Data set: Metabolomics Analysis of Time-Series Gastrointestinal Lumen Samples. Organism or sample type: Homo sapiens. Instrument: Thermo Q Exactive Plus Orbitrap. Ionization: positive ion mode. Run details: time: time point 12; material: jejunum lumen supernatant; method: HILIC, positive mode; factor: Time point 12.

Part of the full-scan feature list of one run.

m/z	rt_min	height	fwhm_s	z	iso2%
485.2342	8.24	5.5e5	2	1	-
270.0857	8.24	4.0e5	2	-	-
138.0443	8.24	3.3e5	5	-	-
118.0654	8.25	2.6e6	9	-	-
286.0840	8.25	3.0e5	3	-	-
479.1384	8.26	1.5e6	3	1	-
291.1436	8.26	3.2e5	4	-	-
264.1019	8.26	2.9e5	3	-	-
516.2680	8.26	2.7e5	3	1	-
658.2825	8.27	4.8e5	3	1	-
247.1296	8.28	2.2e6	3	1	-
229.1189	8.28	6.5e5	3	-	-
636.3007	8.28	6.4e5	3	1	-
332.1825	8.28	4.7e5	3	-	-
281.1140	8.28	9.9e5	3	1	-
214.1509	8.28	3.1e5	3	-	-
642.3088	8.28	2.9e5	3	1	-
583.2505	8.28	2.5e5	5	-	-
102.1280	8.29	1.6e6	6	-	-
320.1827	8.29	3.0e5	3	-	-
332.1349	8.30	5.4e5	3	-	-
381.1779	8.31	4.3e5	3	1	-
300.0771	8.31	3.9e5	4	-	-
561.2682	8.31	3.0e5	5	1	-
547.3254	8.31	2.5e5	7	-	-
144.9825	8.32	6.6e5	27	-	-
83.0606	8.34	1.2e6	24	1	-
118.0616	8.34	9.4e5	3	-	-
456.3192	8.34	6.4e5	4	1	-
214.1499	8.34	5.8e5	2	-	-
276.1563	8.34	5.1e5	3	-	-
114.0916	8.35	9.7e5	3	-	-
306.1667	8.35	3.6e5	3	-	-
72.0810	8.35	1.5e6	6	-	-
246.1456	8.35	1.1e6	3	1	-
217.1189	8.36	1.1e6	3	1	-
362.1930	8.36	6.5e5	3	1	-
268.1275	8.36	3.8e5	3	-	-
118.0654	8.38	2.2e6	7	-	-
164.0298	8.38	6.7e5	4	-	-
406.1329	8.38	2.6e5	3	-	-
125.0971	8.39	2.5e6	2	1	-
102.0552	8.39	9.7e5	3	-	-
382.2457	8.39	4.8e5	3	1	-
335.0956	8.39	4.1e5	3	-	-
397.1707	8.39	3.0e5	4	-	-
125.0972	8.39	2.5e6	3	1	-
75.1000	8.39	1.6e6	3	-	-
173.0926	8.39	1.4e6	2	-	-
115.1233	8.39	1.3e6	6	-	-
203.1143	8.39	7.3e5	3	-	-
79.0916	8.39	4.8e5	3	-	-
107.0866	8.39	4.8e5	3	-	-
294.1457	8.39	4.3e5	2	-	-
270.1650	8.39	3.5e5	4	-	-
142.0479	8.39	3.1e5	2	-	-
169.0612	8.39	2.9e5	4	-	-
310.1405	8.40	1.0e6	3	-	-
527.1597	8.40	5.1e5	2	1	-
332.1227	8.40	4.3e5	2	-	-
88.0759	8.41	2.4e6	5	-	-
291.0959	8.41	1.0e6	2	1	-
369.1754	8.41	4.5e5	4	-	-
464.2150	8.41	2.9e5	6	-	-
269.1139	8.42	1.8e6	3	1	-
247.1296	8.42	1.4e6	3	1	-
214.1465	8.42	6.1e5	8	1	-
214.0358	8.44	5.0e5	4	-	-
510.2548	8.44	6.4e5	3	1	-
488.2727	8.44	4.7e5	3	-	-
284.1225	8.45	3.9e5	3	-	-
320.1613	8.45	2.8e5	3	-	-
88.0759	8.46	2.5e6	5	-	-
102.1280	8.46	1.7e6	7	-	-
183.0746	8.46	5.0e5	3	-	-
262.1406	8.46	4.9e5	3	-	-
311.1245	8.46	4.5e5	3	1	-
596.3309	8.46	3.3e5	4	2	-
77.0388	8.47	1.6e6	14	1	-
114.0916	8.47	1.0e6	9	-	-
141.0661	8.47	4.2e5	3	-	-
318.1070	8.47	3.1e5	3	-	-
296.1249	8.48	6.1e5	3	1	-
205.1189	8.48	1.6e6	3	1	-
115.1233	8.48	1.1e6	7	-	-
306.1668	8.48	9.5e5	3	-	-
276.1562	8.48	6.7e5	4	1	-
265.1223	8.48	4.1e5	3	-	-
328.1489	8.48	3.4e5	4	-	-
300.1086	8.49	9.3e5	2	1	-
298.1381	8.49	3.4e5	4	-	-
469.2780	8.49	2.7e5	3	-	-
118.0654	8.51	2.4e6	21	-	-
303.1672	8.51	5.6e5	3	-	-
325.1493	8.51	4.8e5	4	-	-
325.1137	8.51	3.7e5	6	-	-
337.1115	8.51	3.5e5	3	-	-
318.1669	8.51	3.4e5	4	-	-
320.1825	8.51	2.6e5	2	-	-
76.0395	8.51	6.2e5	3	-	-
381.0804	8.51	5.3e5	4	1	-
415.1634	8.51	4.8e5	3	1	-
258.1108	8.51	3.4e5	3	-	-
411.1863	8.51	3.3e5	2	-	-
389.2040	8.51	2.7e5	3	-	-
360.1510	8.52	1.2e6	8	-	-
224.1135	8.52	1.1e6	7	1	-
302.1241	8.52	2.8e5	4	-	-
388.1824	8.53	9.7e5	8	1	-
214.1442	8.53	3.7e5	8	-	-
289.1515	8.54	2.2e6	3	1	-
439.1434	8.54	7.5e5	3	1	-
367.1621	8.54	4.4e5	2	-	-
305.0851	8.54	3.3e5	2	-	-
246.1456	8.55	2.6e6	3	1	-
88.0759	8.55	2.4e6	3	-	-
268.1276	8.55	8.4e5	3	1	-
611.1813	8.55	2.8e5	4	-	-
102.1280	8.56	1.6e6	12	-	-
115.1233	8.56	1.1e6	4	-	-
122.0967	8.56	8.3e5	32	-	-
214.0324	8.56	6.3e5	12	-	-
458.2523	8.57	9.6e5	8	-	-
545.2942	8.57	3.0e5	3	1	-
567.2766	8.57	2.8e5	3	-	-
255.0958	8.58	4.2e5	3	-	-
367.6998	8.59	4.3e5	4	2	-
734.3922	8.59	3.6e5	4	1	-
214.0295	8.59	3.2e5	3	-	-
245.1139	8.59	2.5e5	3	-	-
72.0810	8.60	1.5e6	12	-	-
77.0387	8.61	1.6e6	5	-	-
191.1032	8.61	9.6e5	3	-	-
213.0852	8.61	2.9e5	3	-	-
306.1668	8.62	6.9e5	4	1	-
214.1488	8.62	6.5e5	7	-	-
115.1233	8.65	9.3e5	4	-	-
144.9825	8.65	7.2e5	21	-	-
645.3588	8.65	6.7e5	2	1	-
667.3408	8.65	4.6e5	2	1	-
75.0999	8.66	1.3e6	2	-	-
678.3108	8.66	3.5e5	3	1	-
88.0759	8.67	2.6e6	10	-	-
375.1885	8.67	6.0e5	3	1	-
264.1197	8.67	6.5e5	3	1	-
287.1182	8.67	3.5e5	5	-	-
174.1040	8.67	3.0e5	4	-	-
459.2562	8.67	2.7e5	10	-	-
188.0357	8.68	9.0e5	4	-	-
568.2534	8.68	3.4e5	5	1	-
267.1094	8.68	2.5e5	3	-	-
163.1333	8.69	9.0e5	44	-	-
198.1243	8.70	2.2e6	4	1	-
622.2100	8.70	5.5e5	3	1	-
118.0865	8.71	2.0e6	4	-	-
537.1965	8.71	3.4e5	2	-	-
232.1299	8.71	2.9e5	3	-	-
75.1000	8.71	1.3e6	6	-	-
104.1072	8.71	8.1e5	3	-	-
64.5262	8.71	6.9e5	3	-	-
515.2140	8.71	5.1e5	2	-	-
296.0669	8.71	4.5e5	3	-	-
64.5273	8.71	4.2e5	3	-	-
101.0712	8.71	3.8e5	4	-	-
151.0482	8.71	3.5e5	4	-	-
151.1019	8.72	1.7e6	3	-	-
134.0753	8.72	1.2e6	3	-	-
115.1233	8.72	1.0e6	7	-	-
567.2765	8.72	9.6e5	3	1	-
89.0760	8.72	9.3e5	3	-	-
88.0697	8.72	7.8e5	3	-	-
320.1598	8.72	4.9e5	3	-	-
227.1030	8.72	3.0e5	10	1	-
87.0634	8.72	2.8e5	4	-	-
266.1243	8.73	2.2e6	10	1	-
203.1032	8.73	1.8e6	3	1	-
439.1435	8.73	8.1e5	3	-	-
591.3518	8.73	7.8e5	4	1	-
545.2944	8.73	5.7e5	3	1	-
214.1454	8.73	5.4e5	5	-	-
173.0840	8.73	3.5e5	3	-	-
72.0810	8.74	1.5e6	2	-	-
90.0916	8.74	5.4e5	31	-	-
191.0408	8.74	4.4e5	6	-	-
359.1934	8.75	9.4e5	4	1	-
196.0722	8.75	2.8e5	5	-	-
141.0007	8.75	2.6e6	17	-	-
102.1280	8.75	1.4e6	4	-	-
381.1755	8.75	1.3e6	4	1	-
77.0388	8.76	1.7e6	19	-	-
296.1250	8.76	8.0e5	3	1	-
214.0328	8.76	7.0e5	7	-	-
318.1071	8.76	3.8e5	3	-	-
446.2258	8.76	3.2e5	4	-	-
348.1775	8.76	2.8e5	3	-	-
461.1654	8.77	4.8e5	3	-	-
468.2080	8.78	6.4e5	3	1	-
264.1198	8.78	6.0e5	3	-	-
439.1836	8.78	5.4e5	3	1	-
342.1570	8.78	3.2e5	4	-	-
106.0502	8.79	2.3e6	3	1	-
252.0962	8.79	4.6e5	4	-	-
440.2128	8.79	4.2e5	3	-	-
230.1143	8.79	3.9e5	3	-	-
385.2568	8.79	3.2e5	11	1	-
72.0810	8.79	1.6e6	4	-	-
261.0589	8.79	7.4e5	2	-	-
60.0447	8.79	7.0e5	53	-	-
63.0635	8.79	5.3e5	4	-	-
91.0584	8.79	2.6e5	3	-	-
367.1223	8.80	1.2e6	3	1	-
122.0967	8.80	8.2e5	14	-	-
213.0852	8.80	4.1e5	3	-	-
153.0330	8.80	3.4e5	4	-	-
306.1668	8.80	3.3e5	3	-	-
88.0759	8.81	2.5e6	6	-	-
191.1032	8.81	1.2e6	3	1	-
322.1884	8.81	7.2e5	3	1	-
361.1993	8.82	2.6e6	7	1	1
288.2039	8.82	2.4e6	3	1	-
102.1280	8.82	1.6e6	7	-	-
116.1073	8.82	1.0e6	7	-	-
214.1489	8.82	6.2e5	4	-	-
496.2053	8.82	3.0e5	3	-	-
115.1233	8.82	9.2e5	16	-	-
333.1778	8.82	7.4e5	3	1	-
355.1600	8.82	5.6e5	3	1	-
214.0305	8.82	5.1e5	1	-	-
314.1332	8.82	2.6e5	3	-	-
269.1617	8.83	2.0e6	5	1	-
292.1513	8.83	3.4e5	3	-	-
359.2413	8.83	3.3e5	4	-	-
290.1355	8.83	3.1e5	5	-	-
118.0654	8.84	2.5e6	6	-	-
75.1000	8.84	1.2e6	5	-	-
411.1862	8.84	6.0e5	3	-	-
389.2042	8.84	5.8e5	3	-	-
88.0759	8.85	2.5e6	12	-	-
155.0431	8.85	1.8e6	2	1	-
136.0800	8.85	1.4e6	2	-	-
237.0910	8.85	6.0e5	5	-	-
177.0253	8.85	3.3e5	4	-	-
214.0338	8.86	5.5e5	4	-	-
87.0555	8.86	3.1e5	4	-	-
356.1196	8.86	2.8e5	2	-	-
361.0751	8.86	2.7e5	3	-	-
118.0865	8.86	2.0e6	3	-	-
122.0967	8.86	7.9e5	4	-	-
158.0620	8.86	7.4e5	4	-	-
267.1713	8.86	5.6e5	4	1	-
297.1178	8.86	5.6e5	3	-	-
462.2207	8.86	4.2e5	3	1	-
88.0696	8.86	3.3e5	2	-	-
662.2771	8.86	2.6e5	3	-	-
331.2349	8.87	8.8e5	3	1	-
381.0803	8.87	4.9e5	8	1	-
475.1783	8.87	2.8e5	3	-	-
118.0654	8.88	2.1e6	4	-	-
436.7464	8.88	2.1e6	4	2	-
135.0816	8.88	1.3e6	2	-	-
83.0606	8.88	7.4e5	22	-	-
150.0734	8.88	5.6e5	3	-	-
86.0571	8.88	5.5e5	3	-	-
707.2233	8.88	3.7e5	3	1	-
89.0760	8.88	2.8e5	4	-	-
133.0690	8.89	2.0e6	3	1	6
294.1821	8.89	1.6e6	3	1	-
201.0875	8.89	1.3e6	5	-	-
75.0999	8.89	1.3e6	4	-	-
240.0962	8.89	1.2e6	3	1	-
87.0634	8.89	1.1e6	3	-	-
200.1036	8.89	1.0e6	3	1	-
152.0830	8.89	7.0e5	3	-	-
84.0446	8.89	6.8e5	3	-	-
214.1494	8.89	6.6e5	4	1	-
872.4866	8.89	5.8e5	3	1	-
105.0741	8.89	5.2e5	3	-	-
493.1967	8.89	5.2e5	3	1	-
304.1512	8.89	5.0e5	6	-	-
173.0618	8.89	4.0e5	3	-	-
757.3147	8.89	3.8e5	3	1	-
107.0866	8.89	2.5e5	3	-	-
333.1930	8.90	7.9e5	3	1	-
398.2045	8.90	6.3e5	4	1	-
594.2873	8.90	4.5e5	3	1	-
584.2875	8.90	3.1e5	3	1	-
456.2941	8.90	8.0e5	4	1	-
793.3840	8.90	3.9e5	2	1	-
326.1833	8.90	3.0e5	3	-	-
603.3476	8.90	2.9e5	3	1	-
771.4008	8.90	2.5e5	3	1	-
335.0958	8.91	2.8e5	3	-	-
288.2038	8.92	1.5e6	4	1	-
219.0981	8.92	1.5e6	3	1	-
241.0801	8.92	6.3e5	3	-	-
221.1139	8.94	1.1e6	3	-	-
243.0961	8.94	3.9e5	3	-	-
440.1762	8.94	3.1e5	3	-	-
368.1555	8.94	2.6e5	3	-	-
176.1035	8.94	1.8e6	3	1	-
199.0694	8.94	1.6e6	3	-	-
198.0856	8.94	8.2e5	3	-	-
159.0769	8.94	6.6e5	3	-	-
214.0314	8.94	5.9e5	5	-	-
229.1300	8.94	3.5e5	5	-	-
549.2528	8.94	3.5e5	3	1	-
118.0654	8.95	2.3e6	5	1	-
75.1000	8.96	1.1e6	3	-	-
116.1073	8.96	1.0e6	8	-	-
144.9826	8.96	6.9e5	41	-	-
577.2245	8.96	3.3e5	3	1	-
214.1459	8.97	6.2e5	4	-	-
555.2424	8.97	4.8e5	3	1	-
214.0359	8.97	3.9e5	3	-	-
483.2574	8.98	2.9e5	4	-	-
226.0803	8.98	1.1e6	3	1	-
264.1198	8.98	4.0e5	3	-	-
568.1977	8.98	3.9e5	3	1	-
204.0985	8.99	1.6e6	3	1	-
118.0865	9.00	2.0e6	2	-	-
122.0967	9.00	9.0e5	6	-	-
214.0333	9.00	6.2e5	7	-	-
448.2567	9.00	2.8e5	5	1	-
626.2096	9.01	8.2e5	3	1	-
342.6594	9.01	3.4e5	3	2	-
414.2721	9.01	3.3e5	4	1	-
555.2899	9.02	4.1e5	3	1	-
600.3728	9.02	2.6e5	3	-	-
320.1460	9.02	2.8e5	4	-	-
118.0865	9.03	2.1e6	5	-	-
102.1280	9.03	1.5e6	8	-	-
403.1833	9.03	3.1e5	6	-	-
425.1654	9.03	2.7e5	4	-	-
510.2207	9.05	4.2e5	3	1	-
532.2028	9.05	2.5e5	3	-	-
349.1114	9.05	4.4e5	4	-	-
707.2234	9.06	2.2e6	7	1	7
394.1707	9.06	1.1e6	4	1	-
343.1245	9.06	7.0e5	7	1	-
372.1885	9.06	6.6e5	4	1	-
116.1073	9.07	1.0e6	27	-	-
325.1137	9.07	4.7e5	8	1	-
85.0286	9.07	3.9e5	7	-	-
455.2259	9.07	3.7e5	3	1	-
163.0605	9.07	3.1e5	7	-	-
97.0287	9.07	3.0e5	7	-	-
288.2038	9.08	1.3e6	3	1	-
205.0826	9.08	4.7e5	3	-	-
237.0909	9.08	2.9e5	3	-	-
72.0810	9.09	1.8e6	3	-	-
122.0967	9.09	8.8e5	10	-	-
541.1749	9.09	3.7e5	2	-	-
439.1434	9.09	2.5e5	5	-	-
118.0654	9.09	2.3e6	12	-	-
159.0769	9.09	2.8e5	3	-	-
214.1485	9.10	5.6e5	7	-	-
334.1617	9.10	3.1e5	3	-	-
297.1177	9.11	1.5e6	3	1	-
275.1357	9.11	1.1e6	3	1	-
509.1489	9.11	4.3e5	3	-	-
88.0759	9.12	2.4e6	3	-	-
569.3235	9.12	1.2e6	3	2	-
581.3054	9.12	1.0e6	4	1	7
293.6822	9.12	7.2e5	3	2	-
586.3575	9.12	6.0e5	4	1	-
88.1123	9.12	6.0e5	6	-	-
291.1566	9.12	2.9e5	3	2	-
139.1233	9.13	1.9e6	14	-	-
580.3145	9.13	2.5e5	3	2	-
497.1979	9.14	1.6e6	3	1	-
475.2159	9.14	1.1e6	3	1	-
223.0754	9.14	8.9e5	3	1	-
806.3670	9.14	2.9e5	4	1	-
256.0912	9.14	2.6e5	3	-	-
177.0874	9.15	1.2e6	3	1	-
245.0575	9.15	4.9e5	3	-	-
249.1087	9.15	3.0e5	3	-	-
115.1233	9.16	8.5e5	59	-	-
90.0916	9.16	7.2e5	21	-	-
358.1618	9.17	1.8e6	3	1	-
218.1141	9.17	1.6e6	3	1	-
260.1977	9.17	1.1e6	5	1	-
248.1247	9.17	9.5e5	3	1	-
240.0962	9.17	8.3e5	3	-	-
292.0858	9.17	4.9e5	3	-	-
459.2938	9.17	4.2e5	2	1	-
291.0694	9.17	3.7e5	3	-	-
484.2526	9.18	1.3e6	4	1	-
117.1389	9.18	3.7e5	54	-	-
509.1490	9.19	9.0e5	4	1	-
60.0447	9.19	5.9e5	6	-	-
506.2347	9.19	5.1e5	3	1	-
306.1603	9.19	3.0e5	4	-	-
90.0916	9.20	8.2e5	2	-	-
122.0967	9.21	7.7e5	2	-	-
102.1280	9.21	1.5e6	3	-	-
355.1235	9.21	2.8e5	3	-	-
333.1413	9.21	2.7e5	3	-	-
88.0759	9.22	2.6e6	6	-	-
77.0387	9.22	1.7e6	15	-	-
